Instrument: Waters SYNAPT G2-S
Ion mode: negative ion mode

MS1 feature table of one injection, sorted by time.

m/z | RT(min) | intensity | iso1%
918.532 | 10.16 | 8.4e2 | -
836.437 | 10.16 | 8.0e2 | -
919.481 | 10.16 | 7.7e2 | -
391.224 | 10.16 | 6.2e2 | -
530.302 | 10.18 | 3.3e3 | -
481.256 | 10.18 | 2.4e3 | -
718.355 | 10.18 | 1.6e3 | -
989.691 | 10.18 | 1.5e3 | -
322.245 | 10.18 | 1.1e3 | -
935.545 | 10.18 | 9.1e2 | -
784.504 | 10.18 | 7.3e2 | -
776.596 | 10.18 | 7.2e2 | -
899.563 | 10.18 | 6.1e2 | -
893.495 | 10.20 | 2.2e3 | -
679.363 | 10.20 | 1.9e3 | 61
814.429 | 10.20 | 1.3e3 | -
863.458 | 10.20 | 1.3e3 | -
626.327 | 10.20 | 1.1e3 | -
720.366 | 10.20 | 1.1e3 | -
777.414 | 10.20 | 8.1e2 | -
606.339 | 10.20 | 7.9e2 | -
812.428 | 10.20 | 6.4e2 | -
610.332 | 10.22 | 3.0e3 | -
749.574 | 10.22 | 3.0e3 | 28
819.501 | 10.22 | 2.9e3 | -
638.274 | 10.22 | 2.9e3 | -
840.577 | 10.22 | 1.4e3 | -
816.446 | 10.22 | 1.2e3 | -
895.482 | 10.22 | 1.2e3 | -
778.554 | 10.22 | 1.1e3 | -
722.385 | 10.22 | 7.6e2 | -
536.298 | 10.23 | 1.6e3 | -
322.231 | 10.23 | 1.3e3 | -
650.364 | 10.23 | 9.6e2 | -
971.508 | 10.23 | 8.4e2 | -
924.516 | 10.23 | 8.2e2 | -
734.384 | 10.23 | 8.0e2 | -
387.217 | 10.25 | 1.7e3 | -
634.370 | 10.25 | 1.2e3 | -
520.375 | 10.25 | 1.2e3 | -
901.500 | 10.25 | 1.0e3 | -
765.414 | 10.25 | 9.0e2 | -
479.257 | 10.25 | 8.2e2 | -
178.067 | 10.25 | 7.9e2 | -
808.427 | 10.25 | 7.1e2 | -
709.360 | 10.25 | 7.0e2 | -
694.390 | 10.28 | 2.6e3 | -
534.261 | 10.28 | 1.9e3 | -
980.502 | 10.28 | 1.8e3 | -
618.341 | 10.28 | 8.3e2 | -
850.460 | 10.30 | 3.4e3 | 56
864.444 | 10.30 | 2.9e3 | -
624.349 | 10.30 | 2.3e3 | -
840.445 | 10.30 | 1.5e3 | -
903.486 | 10.30 | 1.1e3 | -
788.540 | 10.30 | 9.6e2 | -
890.461 | 10.31 | 3.3e3 | -
880.593 | 10.31 | 2.2e3 | -
134.895 | 10.31 | 1.8e3 | -
961.487 | 10.31 | 1.8e3 | 86
822.438 | 10.31 | 1.8e3 | 57
797.527 | 10.31 | 1.3e3 | -
861.502 | 10.31 | 1.2e3 | -
317.212 | 10.31 | 1.1e3 | -
419.155 | 10.31 | 9.8e2 | -
906.460 | 10.31 | 9.1e2 | -
840.469 | 10.31 | 7.7e2 | -
278.187 | 10.31 | 7.0e2 | -
855.498 | 10.33 | 3.7e3 | 67
872.451 | 10.33 | 3.1e3 | -
951.504 | 10.33 | 3.1e3 | 48
735.370 | 10.33 | 3.0e3 | 60
493.334 | 10.33 | 3.0e3 | -
789.416 | 10.33 | 2.6e3 | 62
662.328 | 10.33 | 2.3e3 | -
935.507 | 10.33 | 2.3e3 | -
732.370 | 10.33 | 2.3e3 | -
463.284 | 10.33 | 2.0e3 | -
491.319 | 10.33 | 2.0e3 | -
850.439 | 10.33 | 2.0e3 | -
923.506 | 10.33 | 1.9e3 | -
903.547 | 10.33 | 1.7e3 | -
921.493 | 10.33 | 1.7e3 | 76
889.466 | 10.33 | 1.7e3 | -
807.427 | 10.33 | 1.4e3 | -
815.485 | 10.33 | 1.4e3 | 77
816.437 | 10.33 | 1.3e3 | 54
669.357 | 10.33 | 1.2e3 | -
632.354 | 10.33 | 1.2e3 | -
878.484 | 10.33 | 1.2e3 | -
907.520 | 10.33 | 1.2e3 | -
580.360 | 10.33 | 1.1e3 | -
435.250 | 10.33 | 9.4e2 | -
815.432 | 10.33 | 9.1e2 | -
944.475 | 10.33 | 8.9e2 | -
985.536 | 10.33 | 8.7e2 | -
877.463 | 10.33 | 8.5e2 | -
977.482 | 10.33 | 7.9e2 | -
820.560 | 10.33 | 7.5e2 | -
576.328 | 10.33 | 6.8e2 | -
521.286 | 10.33 | 6.6e2 | -
915.518 | 10.35 | 2.4e3 | -
917.532 | 10.35 | 2.0e3 | -
910.495 | 10.35 | 1.8e3 | -
945.490 | 10.35 | 1.7e3 | 85
895.474 | 10.35 | 1.3e3 | -
894.496 | 10.35 | 1.3e3 | -
720.370 | 10.35 | 1.3e3 | -
891.520 | 10.35 | 1.2e3 | -
619.418 | 10.35 | 1.2e3 | -
784.544 | 10.35 | 1.2e3 | -
899.568 | 10.35 | 8.7e2 | -
795.519 | 10.35 | 8.7e2 | -
895.523 | 10.35 | 8.5e2 | -
871.449 | 10.35 | 8.4e2 | -
722.384 | 10.35 | 7.3e2 | -
880.492 | 10.35 | 7.0e2 | -
423.287 | 10.36 | 2.5e3 | -
840.574 | 10.36 | 2.3e3 | -
504.307 | 10.36 | 2.0e3 | -
892.522 | 10.36 | 1.1e3 | -
961.462 | 10.36 | 1.1e3 | -
823.429 | 10.36 | 1.0e3 | -
760.401 | 10.36 | 8.1e2 | -
636.349 | 10.36 | 7.8e2 | -
986.649 | 10.38 | 2.6e3 | 67
634.333 | 10.38 | 2.5e3 | 35
708.243 | 10.38 | 8.7e2 | -
663.332 | 10.38 | 8.2e2 | -
873.507 | 10.38 | 7.1e2 | -
900.524 | 10.40 | 1.1e3 | -
841.449 | 10.40 | 9.5e2 | -
953.512 | 10.40 | 8.6e2 | -
778.417 | 10.40 | 6.0e2 | -
638.365 | 10.42 | 2.9e3 | -
845.440 | 10.42 | 1.5e3 | -
968.434 | 10.42 | 9.5e2 | -
884.470 | 10.42 | 8.9e2 | -
713.349 | 10.42 | 7.7e2 | -
702.397 | 10.42 | 4.8e2 | -
321.237 | 10.43 | 3.4e3 | -
524.334 | 10.43 | 1.8e3 | -
917.423 | 10.43 | 8.6e2 | -
917.498 | 10.43 | 8.3e2 | -
677.348 | 10.43 | 8.0e2 | -
880.450 | 10.43 | 7.6e2 | -
152.996 | 10.43 | 6.9e2 | -
959.453 | 10.46 | 3.4e3 | 54
933.439 | 10.46 | 1.9e3 | 71
533.290 | 10.46 | 1.8e3 | -
910.481 | 10.46 | 1.8e3 | 44
466.334 | 10.46 | 1.5e3 | -
822.430 | 10.46 | 1.4e3 | -
958.441 | 10.46 | 1.3e3 | -
918.531 | 10.46 | 1.1e3 | -
971.456 | 10.46 | 9.4e2 | -
419.256 | 10.46 | 8.6e2 | -
748.401 | 10.46 | 6.4e2 | -
705.379 | 10.48 | 1.7e3 | -
720.407 | 10.48 | 1.2e3 | -
614.266 | 10.48 | 7.8e2 | -
920.440 | 10.48 | 7.2e2 | -
983.454 | 10.50 | 3.0e3 | 60
347.258 | 10.50 | 2.4e3 | -
623.338 | 10.50 | 1.4e3 | -
930.498 | 10.50 | 1.3e3 | -
894.457 | 10.50 | 9.6e2 | -
879.518 | 10.50 | 8.9e2 | -
792.558 | 10.50 | 8.8e2 | -
117.929 | 10.50 | 6.7e2 | -
527.305 | 10.51 | 9.3e2 | -
424.290 | 10.51 | 7.4e2 | -
973.523 | 10.51 | 6.9e2 | -
199.090 | 10.51 | 6.7e2 | -
902.542 | 10.53 | 3.2e3 | -
489.276 | 10.53 | 2.7e3 | 38
676.345 | 10.53 | 2.0e3 | -
952.500 | 10.53 | 7.2e2 | -
850.451 | 10.55 | 2.5e3 | -
957.439 | 10.55 | 2.4e3 | -
893.489 | 10.55 | 1.9e3 | -
935.510 | 10.55 | 1.7e3 | -
903.516 | 10.55 | 1.2e3 | -
283.109 | 10.55 | 1.2e3 | -
934.494 | 10.55 | 1.1e3 | -
877.476 | 10.55 | 1.1e3 | -
733.373 | 10.55 | 9.1e2 | -
505.271 | 10.55 | 8.8e2 | -
279.163 | 10.55 | 8.1e2 | -
371.156 | 10.55 | 6.6e2 | -
760.401 | 10.55 | 5.3e2 | -
505.240 | 10.56 | 3.3e3 | -
562.223 | 10.56 | 2.6e3 | 43
706.389 | 10.56 | 1.5e3 | -
919.437 | 10.56 | 1.2e3 | -
465.334 | 10.56 | 9.0e2 | -
918.539 | 10.56 | 8.8e2 | -
535.300 | 10.56 | 7.8e2 | -
325.184 | 10.56 | 6.8e2 | -
797.652 | 10.56 | 6.3e2 | -
725.389 | 10.56 | 6.0e2 | -
830.488 | 10.56 | 5.9e2 | -
835.422 | 10.56 | 5.5e2 | -
464.312 | 10.58 | 3.4e3 | -
534.291 | 10.58 | 8.8e2 | -
913.488 | 10.58 | 8.3e2 | -
935.445 | 10.58 | 6.4e2 | -
906.465 | 10.58 | 5.5e2 | -
817.440 | 10.58 | 4.9e2 | -
592.360 | 10.60 | 3.6e3 | -
532.339 | 10.60 | 2.4e3 | -
297.243 | 10.60 | 2.4e3 | -
746.386 | 10.60 | 1.1e3 | -
898.494 | 10.60 | 1.0e3 | 72
871.441 | 10.60 | 9.6e2 | -
750.577 | 10.60 | 7.3e2 | -
449.301 | 10.60 | 5.9e2 | -
876.528 | 10.60 | 5.3e2 | -
843.505 | 10.62 | 1.4e3 | -
882.421 | 10.62 | 8.2e2 | -
550.313 | 10.62 | 8.1e2 | -
805.488 | 10.62 | 7.7e2 | -
699.496 | 10.62 | 6.1e2 | -
845.444 | 10.64 | 1.5e3 | -
860.487 | 10.64 | 1.0e3 | -
840.436 | 10.64 | 9.7e2 | -
874.510 | 10.64 | 8.4e2 | -
895.451 | 10.64 | 6.1e2 | -
734.420 | 10.64 | 5.8e2 | -
893.473 | 10.66 | 1.6e3 | -
492.345 | 10.66 | 1.4e3 | -
865.443 | 10.66 | 1.1e3 | -
718.390 | 10.66 | 1.0e3 | -
900.497 | 10.66 | 9.8e2 | -
799.539 | 10.66 | 6.7e2 | -
393.240 | 10.66 | 5.9e2 | -
899.524 | 10.68 | 1.8e3 | -
935.534 | 10.68 | 1.3e3 | -
690.360 | 10.68 | 1.1e3 | 48
936.513 | 10.68 | 9.5e2 | -
552.328 | 10.68 | 8.0e2 | -
903.483 | 10.68 | 7.0e2 | -
875.525 | 10.68 | 6.7e2 | -
929.497 | 10.70 | 1.4e3 | -
870.545 | 10.70 | 1.2e3 | -
919.547 | 10.70 | 1.1e3 | 59
884.474 | 10.70 | 8.9e2 | 80
917.495 | 10.70 | 8.1e2 | -
395.257 | 10.70 | 7.5e2 | -
776.596 | 10.70 | 5.9e2 | -
692.374 | 10.70 | 5.8e2 | -
845.476 | 10.70 | 5.8e2 | -
606.375 | 10.70 | 4.9e2 | -
893.503 | 10.71 | 1.2e3 | -
650.364 | 10.71 | 1.0e3 | -
879.509 | 10.71 | 9.8e2 | -
664.380 | 10.71 | 8.5e2 | -
695.466 | 10.71 | 8.5e2 | -
764.549 | 10.71 | 8.4e2 | -
815.434 | 10.71 | 6.5e2 | -
908.530 | 10.71 | 6.5e2 | -
901.493 | 10.71 | 6.4e2 | -
805.516 | 10.71 | 5.7e2 | -
708.406 | 10.71 | 5.2e2 | -
311.168 | 10.71 | 4.3e2 | -
789.505 | 10.73 | 1.0e3 | -
845.426 | 10.73 | 8.6e2 | -
490.356 | 10.75 | 2.3e3 | 38
831.498 | 10.75 | 1.7e3 | -
900.528 | 10.75 | 1.4e3 | -
506.323 | 10.75 | 1.2e3 | -
898.501 | 10.75 | 1.2e3 | -
874.499 | 10.75 | 1.1e3 | -
844.521 | 10.75 | 1.1e3 | -
817.452 | 10.75 | 7.2e2 | -
762.412 | 10.75 | 6.3e2 | -
837.527 | 10.75 | 5.2e2 | -
648.350 | 10.76 | 1.4e3 | 45
815.550 | 10.76 | 1.2e3 | 83
621.369 | 10.76 | 1.1e3 | -
900.511 | 10.76 | 1.0e3 | -
758.384 | 10.76 | 9.9e2 | 57
823.551 | 10.76 | 9.1e2 | -
864.467 | 10.76 | 7.7e2 | -
944.469 | 10.76 | 5.3e2 | -
916.519 | 10.78 | 1.6e3 | -
676.347 | 10.78 | 1.3e3 | -
893.481 | 10.78 | 1.2e3 | 77
818.566 | 10.78 | 1.2e3 | -
879.594 | 10.78 | 1.0e3 | -
961.487 | 10.78 | 9.8e2 | -
905.494 | 10.78 | 8.7e2 | -
419.256 | 10.78 | 7.6e2 | -
870.473 | 10.78 | 7.3e2 | -
817.442 | 10.78 | 6.3e2 | -
737.528 | 10.78 | 5.1e2 | -
854.506 | 10.78 | 5.0e2 | -
933.490 | 10.80 | 1.1e3 | -
848.539 | 10.80 | 9.5e2 | -
736.511 | 10.80 | 9.1e2 | -
745.409 | 10.80 | 8.8e2 | -
861.437 | 10.80 | 7.8e2 | -
774.416 | 10.80 | 6.7e2 | -
858.675 | 10.80 | 6.5e2 | -
856.457 | 10.80 | 6.3e2 | -
719.467 | 10.80 | 6.3e2 | -
618.374 | 10.80 | 6.2e2 | -
898.468 | 10.80 | 5.6e2 | -
779.484 | 10.80 | 5.3e2 | -
786.417 | 10.80 | 4.9e2 | -
958.449 | 10.80 | 4.8e2 | -
719.391 | 10.80 | 4.6e2 | -
422.229 | 10.80 | 4.2e2 | -
642.360 | 10.83 | 2.6e3 | -
471.265 | 10.83 | 1.9e3 | 37
822.521 | 10.83 | 1.6e3 | -
880.494 | 10.83 | 1.0e3 | -
636.348 | 10.83 | 9.4e2 | -
876.514 | 10.83 | 8.2e2 | -
849.489 | 10.83 | 7.6e2 | -
869.558 | 10.83 | 6.8e2 | -
913.503 | 10.83 | 6.2e2 | -
872.487 | 10.83 | 5.9e2 | -
678.397 | 10.83 | 5.9e2 | -
99.926 | 10.83 | 4.8e2 | -
875.464 | 10.84 | 2.5e3 | -
297.243 | 10.84 | 2.4e3 | -
836.526 | 10.84 | 1.5e3 | -
839.445 | 10.84 | 8.3e2 | -
792.485 | 10.84 | 7.9e2 | -
900.576 | 10.84 | 7.4e2 | -
917.516 | 10.84 | 6.6e2 | -
922.486 | 10.84 | 5.8e2 | -
600.202 | 10.84 | 5.1e2 | -
862.546 | 10.86 | 1.5e3 | -
821.501 | 10.86 | 1.1e3 | -
690.395 | 10.86 | 9.0e2 | -
845.476 | 10.86 | 8.3e2 | -
900.484 | 10.86 | 8.0e2 | -
914.498 | 10.86 | 7.4e2 | -
880.599 | 10.86 | 6.1e2 | -
796.537 | 10.86 | 6.1e2 | -
821.407 | 10.86 | 4.6e2 | -
723.500 | 10.88 | 1.4e3 | -
813.467 | 10.88 | 7.1e2 | -
822.516 | 10.88 | 6.1e2 | -
746.420 | 10.88 | 6.0e2 | -
787.455 | 10.88 | 5.4e2 | 77
251.202 | 10.90 | 1.6e3 | -
760.401 | 10.90 | 7.5e2 | -
279.232 | 10.90 | 6.6e2 | -
761.472 | 10.90 | 6.5e2 | -
764.558 | 10.90 | 5.0e2 | -
283.110 | 10.91 | 2.5e3 | -
869.542 | 10.91 | 1.0e3 | -
861.491 | 10.91 | 5.6e2 | -
541.268 | 10.93 | 2.1e3 | 35
899.515 | 10.93 | 1.1e3 | -
473.800 | 10.93 | 6.7e2 | -
267.079 | 10.93 | 5.9e2 | -
678.397 | 10.93 | 5.5e2 | -
473.989 | 10.93 | 5.5e2 | -
666.397 | 10.93 | 4.2e2 | -
474.249 | 10.95 | 2.9e3 | -
474.128 | 10.95 | 1.2e3 | -
473.230 | 10.95 | 7.6e2 | -
473.947 | 10.95 | 6.2e2 | -
652.381 | 10.95 | 5.8e2 | -
1121.898 | 10.95 | 3.6e2 | -
474.316 | 10.96 | 3.6e3 | 22
474.172 | 10.96 | 1.5e3 | -
474.145 | 10.96 | 1.5e3 | -
474.090 | 10.96 | 6.3e2 | -
474.046 | 10.96 | 5.1e2 | -
441.219 | 10.98 | 2.2e3 | 42
474.343 | 10.98 | 1.7e3 | -
474.116 | 10.98 | 1.3e3 | -
474.235 | 10.98 | 1.2e3 | -
381.337 | 10.98 | 7.9e2 | -
474.063 | 10.98 | 7.1e2 | -
474.005 | 10.98 | 6.7e2 | -
797.650 | 10.98 | 5.9e2 | -
621.434 | 10.98 | 5.9e2 | -
830.478 | 10.98 | 5.3e2 | -
688.492 | 10.98 | 4.3e2 | -
474.152 | 11.01 | 2.3e3 | -
506.324 | 11.01 | 1.6e3 | -
474.333 | 11.01 | 1.4e3 | -
443.235 | 11.01 | 9.0e2 | -
474.434 | 11.01 | 8.2e2 | -
474.079 | 11.01 | 7.7e2 | -
888.485 | 11.01 | 7.0e2 | -
879.502 | 11.01 | 5.6e2 | -
473.245 | 11.03 | 1.2e3 | -
913.488 | 11.03 | 8.1e2 | -
473.961 | 11.03 | 5.7e2 | -
898.511 | 11.03 | 5.5e2 | -
473.979 | 11.03 | 5.2e2 | -
799.535 | 11.03 | 5.2e2 | -
473.821 | 11.03 | 5.1e2 | -
